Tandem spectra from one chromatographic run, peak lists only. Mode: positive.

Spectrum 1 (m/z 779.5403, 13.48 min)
721.356(46) 663.316(36) 431.182(99) 200.238(100)

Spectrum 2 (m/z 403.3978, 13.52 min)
328.342(30) 294.242(11) 267.261(29) 211.097(16) 118.120(18) 100.114(36) 91.053(100) 83.011(60)

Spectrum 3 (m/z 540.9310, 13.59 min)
480.282(7) 438.979(17) 437.193(33) 327.202(100) 221.135(46) 174.101(64) 133.085(67) 131.159(59)

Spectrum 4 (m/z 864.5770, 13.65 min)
828.546(7) 806.556(8) 783.573(14) 783.138(5) 782.750(8) 782.569(100) 782.430(12) 781.569(3) 780.536(19) 743.110(7) 723.485(24) 680.969(12) 599.496(3) 593.299(5) 578.930(11) 498.928(9) 476.972(11) 475.812(15) 433.005(12) 394.961(9) 392.989(5) 389.406(6) 388.394(5) 289.943(11) 268.997(18) 184.074(18) 104.994(20)

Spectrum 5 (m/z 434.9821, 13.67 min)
352.893(42) 271.972(21) 271.000(15) 268.997(39) 188.994(13) 188.965(32) 188.002(10) 186.997(100) 107.967(16) 106.963(20) 104.990(35)

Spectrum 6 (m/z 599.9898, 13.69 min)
518.318(2) 437.222(33) 272.009(17) 271.976(21) 271.001(7) 269.996(12) 268.999(100) 263.237(6) 186.997(81) 163.146(9) 119.006(21) 104.991(37) 104.108(7)

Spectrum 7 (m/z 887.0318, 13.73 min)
804.539(14) 686.164(12) 685.149(16) 683.959(29) 641.969(14) 640.007(17) 639.004(22) 597.043(37) 558.998(14) 557.992(16) 518.976(12) 515.041(68) 476.998(25) 475.994(24) 474.987(41) 438.965(12) 434.037(23) 433.049(22) 432.999(21) 394.990(36) 392.989(21) 353.977(23) 351.042(17) 350.995(29) 269.036(31) 268.997(100) 229.983(20) 228.978(41)

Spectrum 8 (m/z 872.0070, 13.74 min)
840.936(5) 818.965(6) 736.965(18) 736.028(4) 656.966(7) 654.969(19) 648.997(4) 573.097(14) 568.972(4) 545.011(8) 515.006(26) 490.942(3) 489.011(5) 448.977(6) 433.000(44) 388.396(11) 351.000(9) 297.986(10) 268.995(100) 186.993(4) 104.987(8)

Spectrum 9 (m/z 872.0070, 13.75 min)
818.967(15) 812.472(19) 811.978(10) 788.545(8) 761.997(7) 736.980(5) 721.008(5) 709.027(17) 708.034(7) 680.017(8) 679.007(14) 654.966(16) 597.008(33) 550.953(24) 529.027(8) 515.005(100) 490.968(26) 452.202(12) 435.005(13) 434.006(18) 433.004(37) 350.998(34) 298.022(31) 268.995(93)

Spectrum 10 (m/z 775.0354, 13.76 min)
716.527(33) 529.017(17) 486.916(12) 474.994(16) 463.019(33) 447.025(5) 433.006(7) 389.394(17) 388.398(9) 350.999(21) 294.238(25) 283.011(12) 268.999(100) 254.988(15) 186.993(26) 118.970(27)

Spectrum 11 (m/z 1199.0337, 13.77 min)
1171.027(23) 1131.024(7) 1095.416(9) 1091.006(11) 1090.046(9) 1089.020(15) 1009.992(5) 1007.026(12) 967.006(18) 926.020(11) 925.020(15) 845.018(9) 843.014(38) 764.016(8) 762.024(7) 761.014(25) 679.009(11) 598.017(7) 597.006(42) 556.994(11) 529.031(6) 516.010(5) 515.009(100) 433.001(19) 350.999(20) 271.000(10) 268.995(28) 186.996(18)

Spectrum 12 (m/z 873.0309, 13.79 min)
738.963(17) 720.988(21) 676.955(11) 656.977(14) 654.953(13) 598.980(17) 597.007(35) 574.799(18) 557.033(12) 556.990(39) 545.011(35) 544.013(14) 516.008(22) 515.001(63) 492.958(15) 484.994(13) 463.014(13) 434.006(12) 433.005(25) 410.946(32) 409.959(17) 299.002(33) 270.168(18) 269.137(32) 268.996(100) 228.980(11) 186.994(19) 135.002(13)

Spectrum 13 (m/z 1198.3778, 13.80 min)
1171.015(15) 1130.019(8) 1116.017(7) 1089.011(18) 1009.038(7) 1007.067(11) 1007.020(36) 926.004(10) 925.019(39) 844.025(20) 843.018(100) 814.972(9) 761.011(27) 735.000(20) 720.988(9) 679.008(33) 597.005(22) 556.988(8) 515.003(94) 433.003(46) 351.000(19) 268.995(39)

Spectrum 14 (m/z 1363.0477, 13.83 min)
1199.468(8) 1171.033(21) 1133.022(6) 1089.023(20) 1010.031(16) 1007.022(52) 925.022(11) 843.009(39) 761.017(21) 760.836(13) 721.787(9) 720.999(8) 679.015(37) 654.925(11) 647.576(10) 597.029(48) 515.009(100) 433.006(33) 270.002(41) 268.999(38) 104.994(37)

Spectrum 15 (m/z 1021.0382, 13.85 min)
1007.016(9) 986.954(16) 926.022(6) 889.690(15) 885.003(6) 857.581(24) 843.015(12) 802.989(8) 761.025(13) 760.635(12) 693.080(26) 693.032(17) 611.016(13) 599.507(5) 597.014(13) 556.991(13) 530.017(12) 516.008(7) 515.010(82) 500.991(9) 434.011(18) 433.003(100) 418.989(12) 392.988(18) 299.007(10) 268.999(95) 254.981(11) 186.993(12)

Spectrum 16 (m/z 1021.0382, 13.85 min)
1021.040(22) 980.030(6) 979.972(19) 967.004(14) 939.036(9) 937.983(7) 926.999(22) 925.023(35) 885.001(18) 872.052(19) 858.017(7) 857.029(23) 856.578(4) 842.994(8) 803.008(8) 761.989(13) 761.004(38) 722.000(13) 709.026(6) 679.011(8) 638.990(10) 516.018(11) 515.005(55) 463.128(13) 433.002(9) 268.996(100)

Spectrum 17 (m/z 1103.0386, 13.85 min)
1030.978(19) 990.963(13) 967.014(18) 911.002(20) 885.005(18) 858.037(4) 850.981(10) 845.015(27) 844.005(12) 843.014(24) 803.008(15) 788.019(10) 720.999(15) 679.010(30) 639.996(7) 639.001(30) 597.012(16) 556.997(4) 516.012(13) 515.007(100) 433.005(44) 392.990(25) 270.000(24) 268.998(28)

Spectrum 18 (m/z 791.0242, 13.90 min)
722.900(6) 658.259(10) 656.933(9) 606.560(14) 605.213(7) 598.982(8) 596.907(9) 591.364(5) 574.944(7) 566.996(18) 556.997(8) 544.875(7) 533.282(10) 532.953(6) 515.010(15) 495.041(5) 484.949(6) 474.994(22) 463.010(36) 435.008(22) 434.969(10) 433.003(34) 408.960(9) 392.986(7) 299.006(6) 268.997(100) 228.984(8) 186.994(41)

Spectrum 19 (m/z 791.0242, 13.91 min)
763.990(8) 740.964(8) 721.997(9) 720.999(14) 709.023(15) 682.984(8) 680.981(13) 640.973(8) 628.005(7) 627.031(22) 626.927(8) 545.024(15) 517.012(32) 514.998(15) 513.933(6) 490.960(15) 463.016(17) 451.981(7) 433.005(52) 409.975(6) 392.982(17) 381.007(8) 299.007(35) 269.996(26) 268.998(100) 217.002(10) 187.010(16) 104.989(11)

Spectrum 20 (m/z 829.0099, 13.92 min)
795.194(16) 772.534(18) 770.475(25) 665.345(10) 597.004(36) 583.000(25) 516.015(35) 515.004(100) 513.242(22) 502.968(11) 395.082(7) 392.985(39) 336.982(16) 268.995(7) 146.979(19)

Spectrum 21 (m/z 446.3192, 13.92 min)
446.317(100) 283.013(4) 282.969(7) 268.997(5) 201.011(21) 181.076(13) 118.973(25)

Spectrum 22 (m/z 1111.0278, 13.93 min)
1050.967(7) 1049.014(27) 1009.026(5) 1008.979(7) 968.010(21) 844.989(18) 804.006(18) 784.968(9) 724.971(13) 722.003(22) 720.998(8) 680.009(40) 598.982(37) 597.016(20) 586.081(15) 558.442(6) 556.988(14) 515.007(53) 492.933(18) 475.993(25) 474.985(7) 434.980(18) 433.005(100) 392.984(25) 350.997(37) 269.999(16) 268.996(96) 186.994(11)

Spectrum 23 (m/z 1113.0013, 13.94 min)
1007.018(14) 1002.032(11) 876.939(10) 867.961(14) 864.509(24) 852.505(14) 805.010(9) 767.979(6) 761.003(8) 727.134(9) 721.006(5) 639.989(17) 607.308(8) 597.013(13) 544.031(8) 516.013(11) 514.997(9) 410.949(14) 284.973(8) 268.999(100) 202.008(9) 186.994(30)

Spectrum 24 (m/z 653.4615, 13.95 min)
653.461(100) 645.108(27) 572.006(15) 515.012(30) 490.071(18) 488.996(12) 406.976(4) 392.984(16) 350.997(16) 339.043(17) 268.996(11) 228.981(25)

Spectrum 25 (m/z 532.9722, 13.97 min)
450.971(13) 429.656(21) 268.993(10) 228.982(100) 228.916(26) 205.043(21) 204.968(31) 186.995(35) 144.965(23) 132.986(27) 123.043(16) 104.992(37)

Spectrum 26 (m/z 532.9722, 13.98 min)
472.986(14) 469.983(5) 468.975(7) 401.218(24) 392.986(16) 368.949(39) 310.919(31) 308.971(10) 287.987(17) 286.972(40) 284.973(20) 282.288(16) 270.994(9) 268.996(13) 228.985(100) 133.084(32) 64.979(20)

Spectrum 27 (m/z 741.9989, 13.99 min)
722.967(13) 681.981(8) 642.991(13) 641.009(8) 640.965(15) 557.999(27) 516.973(8) 475.994(23) 474.989(44) 435.995(8) 434.977(24) 433.008(16) 429.257(15) 406.969(8) 394.963(18) 392.990(29) 352.972(7) 351.004(19) 344.980(8) 312.961(6) 298.024(9) 270.002(22) 268.997(100) 229.986(32) 228.983(41) 187.992(23) 186.992(62) 104.993(14)

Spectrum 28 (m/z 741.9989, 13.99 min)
722.981(18) 720.992(13) 680.990(14) 680.008(9) 679.003(10) 640.004(17) 599.989(12) 598.978(12) 598.016(12) 597.008(13) 557.999(20) 557.004(17) 516.974(8) 516.014(14) 515.005(33) 481.498(7) 474.988(7) 435.984(6) 434.006(26) 432.999(17) 392.990(33) 376.983(9) 352.008(21) 350.999(8) 268.998(100) 231.989(15) 228.978(54) 186.996(19)

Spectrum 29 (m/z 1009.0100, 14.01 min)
929.967(8) 928.962(7) 855.966(12) 844.988(17) 762.985(47) 720.991(26) 681.985(11) 681.577(9) 680.985(100) 639.998(5) 600.019(20) 598.979(58) 597.019(9) 559.955(12) 556.994(19) 516.982(23) 516.411(9) 516.011(16) 515.007(23) 474.987(25) 434.977(74) 432.994(15) 392.989(24) 324.943(13) 284.989(18) 271.966(11) 270.967(14) 268.997(47)

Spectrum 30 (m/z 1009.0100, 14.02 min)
1009.003(62) 979.453(23) 948.952(10) 938.462(19) 928.960(11) 927.994(12) 927.031(32) 926.994(60) 926.931(8) 926.017(13) 896.954(22) 885.926(14) 844.996(100) 803.010(9) 776.026(11) 762.982(38) 722.996(15) 721.000(13) 680.986(88) 638.996(21) 598.988(30) 597.999(8) 515.995(9) 515.000(30) 474.986(17) 434.982(9) 433.006(26) 269.001(9)

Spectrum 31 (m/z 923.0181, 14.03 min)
923.016(100) 871.316(10) 840.558(4) 838.532(10) 782.546(14) 749.558(11) 676.980(6) 672.999(5) 597.009(7) 572.014(3) 534.917(4) 515.005(5) 512.942(4) 394.016(3) 299.007(4) 268.997(12) 228.982(5) 202.966(3) 186.998(2) 135.002(10)

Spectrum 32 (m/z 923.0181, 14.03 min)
923.010(100) 866.508(3) 840.958(2) 840.872(4) 836.217(4) 789.986(8) 782.709(5) 770.952(7) 597.005(6) 572.970(4) 515.014(3) 448.979(2) 254.982(3) 246.948(9) 202.968(12)

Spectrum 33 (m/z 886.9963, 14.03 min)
804.971(17) 722.974(13) 720.981(12) 679.044(13) 640.973(100) 639.004(20) 559.973(13) 559.000(8) 558.971(23) 519.322(9) 515.040(37) 476.960(18) 475.993(16) 474.994(38) 433.002(30) 395.004(11) 394.963(25) 394.002(5) 393.000(8) 284.969(7) 270.001(12) 268.992(13) 230.954(31) 189.000(22) 186.997(18) 163.967(9) 150.013(14)

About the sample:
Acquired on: 6560 Q-TOF LC/MS
Study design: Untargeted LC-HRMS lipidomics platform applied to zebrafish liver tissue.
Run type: pooled QC
Dataset: Lipidomics of zebrafish liver tissues
Keywords: lipidomics
